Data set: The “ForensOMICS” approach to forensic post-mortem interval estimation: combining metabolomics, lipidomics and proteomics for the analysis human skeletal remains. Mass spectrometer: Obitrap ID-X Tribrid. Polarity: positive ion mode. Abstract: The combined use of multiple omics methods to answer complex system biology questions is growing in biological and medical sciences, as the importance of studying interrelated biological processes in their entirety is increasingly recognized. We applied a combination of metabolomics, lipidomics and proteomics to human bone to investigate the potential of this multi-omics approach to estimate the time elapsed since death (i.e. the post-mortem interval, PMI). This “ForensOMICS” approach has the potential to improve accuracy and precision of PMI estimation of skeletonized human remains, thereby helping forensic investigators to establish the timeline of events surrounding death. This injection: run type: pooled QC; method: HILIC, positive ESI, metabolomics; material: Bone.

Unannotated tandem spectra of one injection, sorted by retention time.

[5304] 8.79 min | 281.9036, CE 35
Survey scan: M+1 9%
90.976, 100
173.462, 89
147.358, 78
147.368, 66
147.349, 57
147.376, 42
58.261, 36
56.868, 35
62.453, 35
90.673, 34
88.527, 32
120.200, 32
63.394, 31
87.676, 31
258.161, 30
87.673, 30
82.103, 29
170.350, 29

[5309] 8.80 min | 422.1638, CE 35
422.164, 100
404.152, 16
392.154, 15
325.872, 10
262.979, 8
388.651, 7
147.022, 7
395.338, 7

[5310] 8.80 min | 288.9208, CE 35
90.976, 100
171.137, 82
57.070, 59
220.934, 49
59.991, 34
229.026, 31
133.060, 31
68.955, 30
222.931, 30
147.129, 29
192.920, 29
171.803, 29
64.958, 28

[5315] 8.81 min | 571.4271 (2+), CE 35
173.461, 100
133.085, 49
1059.154, 36
660.845, 35
1139.612, 34
672.591, 34
290.753, 33
743.007, 32
279.754, 31
221.137, 30
287.428, 30
126.277, 29
406.749, 29
238.944, 28
201.131, 27
245.294, 27
191.656, 26
141.716, 24

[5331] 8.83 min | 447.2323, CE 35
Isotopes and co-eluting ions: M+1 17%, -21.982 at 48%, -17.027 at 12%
447.232, 100
173.463, 31
170.424, 10
74.694, 10
72.295, 10
79.428, 10
168.862, 9
141.313, 9
89.228, 9

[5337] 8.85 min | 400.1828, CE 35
70.065, 100
113.858, 63
347.708, 54
126.090, 52
268.933, 52
109.141, 51
375.164, 51
197.114, 50

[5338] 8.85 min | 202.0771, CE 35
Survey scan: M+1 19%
202.077, 100
147.358, 9
147.349, 6
173.459, 6
147.341, 5
147.384, 5
147.376, 5
147.366, 4
71.763, 4
77.815, 4
157.642, 4
168.388, 3
92.674, 3
67.642, 3
104.431, 3
142.944, 3
100.221, 3
70.576, 3

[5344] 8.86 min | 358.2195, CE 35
358.219, 100
72.081, 63
303.192, 34
202.014, 33
124.853, 33
123.869, 33

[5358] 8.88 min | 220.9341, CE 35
90.976, 100
69.091, 34
54.064, 34
65.061, 32

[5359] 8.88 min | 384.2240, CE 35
117.090, 100
70.065, 87
131.988, 37
99.129, 37
340.884, 36
79.043, 36
103.137, 35
353.737, 34
260.898, 34
263.875, 33
266.061, 32

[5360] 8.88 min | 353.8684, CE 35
325.874, 100
87.044, 67
258.894, 54
128.146, 51
70.065, 49
70.929, 44
161.815, 43
135.038, 39

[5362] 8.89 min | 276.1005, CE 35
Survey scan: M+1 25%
200.085, 100
141.011, 68
172.947, 31
217.218, 30
136.018, 30
129.102, 28
69.910, 27
127.046, 27

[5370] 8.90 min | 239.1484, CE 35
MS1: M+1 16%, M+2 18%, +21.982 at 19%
71.036, 100
222.797, 99
193.902, 97
114.926, 83
76.953, 80

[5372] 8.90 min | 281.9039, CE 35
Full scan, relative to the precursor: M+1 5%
90.976, 100
150.077, 76
69.978, 12
131.158, 11

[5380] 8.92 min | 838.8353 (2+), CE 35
226.951, 100
430.912, 59
362.925, 35
158.963, 26
498.900, 19
566.886, 16
173.460, 9
634.873, 7
294.938, 6
702.860, 5

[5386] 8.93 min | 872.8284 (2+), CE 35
226.951, 100
430.913, 42
173.461, 37
362.926, 35
158.963, 23
770.850, 17
838.836, 15
702.863, 15
498.900, 14
566.887, 14
634.875, 13
906.823, 8
294.938, 6

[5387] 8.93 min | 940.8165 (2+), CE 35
226.951, 100
430.913, 47
362.926, 35
158.963, 29
173.463, 22
702.862, 16
838.835, 16
498.900, 16
566.887, 16
770.848, 12
906.824, 12
634.875, 10
294.939, 7
173.454, 7
1042.792, 5
974.808, 5

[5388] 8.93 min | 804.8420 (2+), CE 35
226.951, 100
430.913, 34
362.926, 32
158.963, 31
702.862, 16
566.887, 14
770.848, 13
498.901, 12
634.874, 11
838.835, 8
294.937, 5

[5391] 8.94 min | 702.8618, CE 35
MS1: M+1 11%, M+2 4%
226.950, 100
158.963, 42
362.925, 42
90.976, 40
430.912, 21
294.938, 9

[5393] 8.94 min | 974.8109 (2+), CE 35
226.951, 100
430.913, 52
362.926, 40
566.886, 28
498.900, 23
158.963, 22
634.873, 16
702.861, 11
770.847, 6
294.938, 6
838.834, 6
906.821, 4

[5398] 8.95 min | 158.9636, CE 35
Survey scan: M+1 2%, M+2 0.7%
90.976, 100

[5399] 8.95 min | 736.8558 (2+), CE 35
226.951, 100
173.462, 46
430.913, 42
362.926, 38
158.963, 36
566.887, 18
702.862, 15
634.874, 13
498.901, 12
770.846, 8
294.938, 5

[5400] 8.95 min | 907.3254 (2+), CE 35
226.951, 100
430.913, 48
362.926, 36
158.963, 26
498.900, 22
566.886, 20
634.874, 8
702.861, 7
294.938, 6
431.916, 5
770.850, 5

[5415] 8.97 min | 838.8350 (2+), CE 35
226.951, 100
430.912, 55
362.925, 35
158.963, 25
498.900, 18
566.886, 15
173.460, 8
634.873, 6
294.938, 5
702.860, 4

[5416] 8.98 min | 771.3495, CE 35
226.951, 100
362.925, 48
430.912, 37
158.963, 37
90.976, 28
294.938, 6
498.899, 6

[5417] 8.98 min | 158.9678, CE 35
90.976, 100

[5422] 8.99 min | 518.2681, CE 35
518.268, 100
473.247, 4
248.136, 3
364.199, 2
297.284, 2
249.205, 2
298.075, 2
294.131, 2
140.173, 2
103.137, 2
134.823, 2
96.900, 2
388.709, 2
325.116, 2
102.100, 2

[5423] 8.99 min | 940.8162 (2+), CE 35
226.951, 100
430.913, 44
362.926, 35
158.963, 27
173.460, 27
838.834, 18
702.862, 17
498.900, 16
566.887, 15
634.874, 14
770.849, 14
906.823, 11
974.809, 7
1042.796, 4

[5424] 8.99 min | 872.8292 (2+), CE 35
226.951, 100
430.913, 45
362.926, 36
158.963, 29
702.862, 21
566.887, 18
770.849, 18
498.901, 16
634.875, 15
838.835, 13
906.822, 10
294.938, 7

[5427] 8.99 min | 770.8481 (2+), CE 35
226.951, 100
430.913, 53
362.926, 43
158.963, 27
498.900, 13
173.461, 10
294.938, 5
566.887, 5

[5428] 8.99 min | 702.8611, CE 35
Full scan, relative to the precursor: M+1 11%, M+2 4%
226.950, 100
158.963, 37
362.925, 37
90.976, 36
430.912, 16
294.938, 7

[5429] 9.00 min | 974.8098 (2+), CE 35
226.951, 100
430.912, 48
362.925, 40
566.886, 23
158.963, 23
498.900, 19
634.873, 13
702.859, 10
770.846, 7
294.938, 5
838.831, 5

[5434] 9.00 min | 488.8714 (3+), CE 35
173.459, 100
226.950, 58
216.922, 52
158.963, 26
703.335, 20
1266.442, 19
832.667, 19
825.181, 19
471.171, 19
686.981, 19
203.839, 18
308.843, 17
298.650, 17
237.440, 17
225.648, 16
188.301, 16
201.296, 15
191.775, 15

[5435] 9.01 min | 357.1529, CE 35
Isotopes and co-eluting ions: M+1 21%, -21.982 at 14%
357.153, 100
293.157, 15
70.065, 12
87.101, 12
220.933, 11
101.870, 10
101.079, 9

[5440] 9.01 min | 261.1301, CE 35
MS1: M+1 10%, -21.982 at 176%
261.130, 100
83.927, 10
255.319, 10
56.017, 10
68.908, 10
76.960, 9
104.027, 9

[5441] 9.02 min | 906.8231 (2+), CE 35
226.951, 100
430.912, 55
362.925, 41
498.899, 26
158.963, 24
566.885, 23
634.872, 11
702.859, 9
294.938, 5

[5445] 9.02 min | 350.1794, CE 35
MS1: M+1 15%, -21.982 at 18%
350.180, 100
90.976, 36
281.904, 10
89.059, 5
268.133, 3

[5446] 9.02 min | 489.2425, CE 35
216.922, 100
90.976, 98
80.947, 84
226.951, 78
158.964, 62
178.046, 35
216.762, 35
479.550, 34
352.089, 33

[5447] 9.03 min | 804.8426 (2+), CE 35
226.951, 100
362.925, 32
158.963, 31
430.913, 23
173.460, 16
702.864, 14
498.900, 13
566.886, 13
147.360, 12
147.351, 12
147.369, 9
770.850, 9
147.343, 8
639.246, 8
304.162, 7
511.848, 7
428.390, 7
733.192, 7

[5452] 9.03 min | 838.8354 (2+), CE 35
226.951, 100
430.913, 61
362.926, 36
566.886, 24
158.964, 22
173.458, 18
498.901, 16
294.938, 6
634.873, 5

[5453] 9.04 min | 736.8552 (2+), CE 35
226.950, 100
173.461, 59
147.359, 58
430.914, 34
147.377, 34
147.349, 31
362.924, 27
969.208, 25
147.402, 25
147.367, 25
147.341, 24
207.030, 24
223.941, 23
155.125, 23
1065.253, 22
407.158, 22
270.861, 22
261.343, 21

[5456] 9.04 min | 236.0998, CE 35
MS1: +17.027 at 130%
173.463, 100
173.455, 50
179.607, 35
73.062, 31
209.954, 31
141.267, 30
104.355, 30
66.624, 30
67.544, 29
81.328, 29
90.254, 29

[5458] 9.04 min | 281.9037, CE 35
90.976, 100
173.456, 63
173.466, 39
170.728, 13
222.352, 13
195.087, 13
68.498, 12
110.742, 12
60.225, 12

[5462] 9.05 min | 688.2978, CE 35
341.181, 100
688.302, 99
89.059, 66
104.910, 59
635.418, 59
312.734, 54

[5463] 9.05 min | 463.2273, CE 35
463.227, 100
265.126, 23
418.169, 21
75.006, 14
311.661, 13
178.014, 13
133.113, 12
115.950, 11
181.963, 11

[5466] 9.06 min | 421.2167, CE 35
421.217, 100
90.976, 40
216.922, 35
80.947, 33
226.951, 23
158.964, 23
325.873, 19
117.987, 16
258.894, 13
365.865, 13
256.180, 11
234.805, 11
265.127, 11
167.069, 10
137.854, 10
264.928, 10
262.799, 9
385.081, 9

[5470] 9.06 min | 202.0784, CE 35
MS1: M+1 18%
202.077, 100
102.091, 5
142.899, 4
143.081, 4
151.903, 4
86.059, 4
163.839, 3
56.897, 3

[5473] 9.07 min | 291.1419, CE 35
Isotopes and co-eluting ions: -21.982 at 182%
291.142, 100
121.003, 35
261.942, 34
155.107, 30

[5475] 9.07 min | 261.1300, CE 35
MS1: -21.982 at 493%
261.130, 100
89.928, 22
185.205, 22
127.004, 22
132.944, 21
114.113, 20
66.974, 19

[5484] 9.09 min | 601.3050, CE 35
601.307, 100
89.059, 72
221.139, 34
445.215, 34
133.085, 27
190.783, 26
250.118, 23
297.900, 22
343.186, 21

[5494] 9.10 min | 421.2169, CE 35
421.217, 100
216.922, 15
90.976, 14
117.987, 14
325.875, 12
166.147, 11
403.207, 11
285.109, 10
417.671, 10
154.150, 10
158.964, 10
275.898, 9
160.034, 9
175.994, 9
84.020, 9
329.400, 8

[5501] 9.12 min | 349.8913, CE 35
90.976, 100
281.904, 28
309.811, 11
115.851, 10
121.856, 10
89.059, 9

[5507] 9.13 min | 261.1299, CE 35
261.130, 100
70.065, 77
143.002, 44
113.010, 26

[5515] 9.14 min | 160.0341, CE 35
160.034, 100
84.044, 56
93.036, 32
92.052, 30
101.070, 25
117.055, 25
141.036, 24
95.941, 22

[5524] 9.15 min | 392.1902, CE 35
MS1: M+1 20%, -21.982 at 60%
392.190, 100
333.152, 5
279.142, 3
222.120, 2
197.938, 2
125.942, 2
119.918, 2
197.791, 2
387.339, 2
318.954, 2
371.040, 2

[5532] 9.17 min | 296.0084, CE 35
160.034, 100
128.138, 11
241.257, 9
84.054, 9
278.330, 8

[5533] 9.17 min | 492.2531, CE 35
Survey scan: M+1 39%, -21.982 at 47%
492.253, 100
265.126, 5
447.232, 4
422.124, 3
163.080, 3
357.920, 3
75.925, 3
133.085, 2
109.866, 2

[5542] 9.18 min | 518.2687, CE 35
518.268, 100
443.479, 7
465.412, 7
370.210, 7
339.367, 7
92.016, 7
170.893, 6
81.869, 6

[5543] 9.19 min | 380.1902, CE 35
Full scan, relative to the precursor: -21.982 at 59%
380.190, 100
279.142, 47
336.162, 14
234.243, 8
261.721, 7
193.911, 7
64.053, 7
243.184, 7
130.893, 6
102.125, 6
139.938, 6

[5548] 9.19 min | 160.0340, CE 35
84.044, 100
101.071, 62
160.034, 36
83.060, 35
110.979, 33
76.026, 31
77.038, 30
132.834, 29
140.078, 28
100.890, 28
155.116, 26

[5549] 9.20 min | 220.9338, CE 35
90.976, 100
173.463, 81
213.714, 44
119.756, 42
127.989, 41
59.489, 39
95.308, 36
139.791, 33

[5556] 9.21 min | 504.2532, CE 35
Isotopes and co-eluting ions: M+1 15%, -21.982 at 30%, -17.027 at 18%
504.253, 100
445.216, 10
196.070, 5
387.428, 4
313.223, 4
461.017, 4
316.889, 4
94.966, 4
483.432, 4
225.968, 4
218.276, 4
225.954, 4
137.124, 3
89.096, 3
111.980, 3
111.062, 3

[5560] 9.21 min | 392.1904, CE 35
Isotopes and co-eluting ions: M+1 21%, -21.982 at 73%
392.190, 100
384.395, 8
355.760, 8
264.064, 8
227.985, 8
121.881, 7
212.998, 7

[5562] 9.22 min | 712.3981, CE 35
712.404, 100
89.060, 27
133.086, 25
332.109, 25
405.039, 23
181.065, 22
219.105, 20

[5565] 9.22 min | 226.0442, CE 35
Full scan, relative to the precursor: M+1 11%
226.044, 100
100.851, 15
212.881, 14
58.062, 14
81.029, 14

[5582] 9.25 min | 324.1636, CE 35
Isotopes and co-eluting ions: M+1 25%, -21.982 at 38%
324.163, 100
222.121, 7
315.191, 6
268.954, 6
194.795, 6

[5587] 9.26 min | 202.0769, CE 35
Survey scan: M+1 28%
202.077, 100
192.168, 4
164.142, 4
120.073, 4
85.923, 4
102.091, 4

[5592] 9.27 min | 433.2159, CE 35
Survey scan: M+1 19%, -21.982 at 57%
433.216, 100
265.126, 4
242.301, 3
261.928, 3
149.894, 3
164.108, 3
96.082, 3

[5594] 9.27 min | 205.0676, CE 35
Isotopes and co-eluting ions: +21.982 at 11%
173.461, 100
147.357, 84
147.365, 67
147.348, 56
205.067, 52
147.338, 48
108.911, 48
147.375, 46
90.858, 43
99.012, 42
134.423, 37
109.776, 36

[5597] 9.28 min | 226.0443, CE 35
226.045, 100
197.012, 54
187.118, 52
148.890, 52
100.021, 49
82.013, 47

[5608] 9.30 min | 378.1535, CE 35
173.459, 100
195.122, 20
336.560, 16
85.370, 16
140.384, 16
365.901, 14
75.111, 14
95.544, 13
74.303, 13
120.206, 13

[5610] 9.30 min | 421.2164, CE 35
421.216, 100
90.976, 15
362.181, 11
80.947, 11
363.811, 10
307.671, 10
102.988, 9
112.865, 9
331.915, 9
156.831, 8
82.880, 8

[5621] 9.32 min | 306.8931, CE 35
90.976, 100
219.173, 70
171.137, 39
255.881, 35
161.100, 25

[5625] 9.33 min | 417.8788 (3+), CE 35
173.464, 100
281.903, 60
173.454, 25
352.726, 25
332.190, 23
628.029, 21
639.469, 21
586.135, 21
618.687, 20
153.968, 20
205.444, 19
207.878, 18
148.781, 18
140.897, 17
176.529, 17
133.769, 16
125.736, 15
157.726, 14
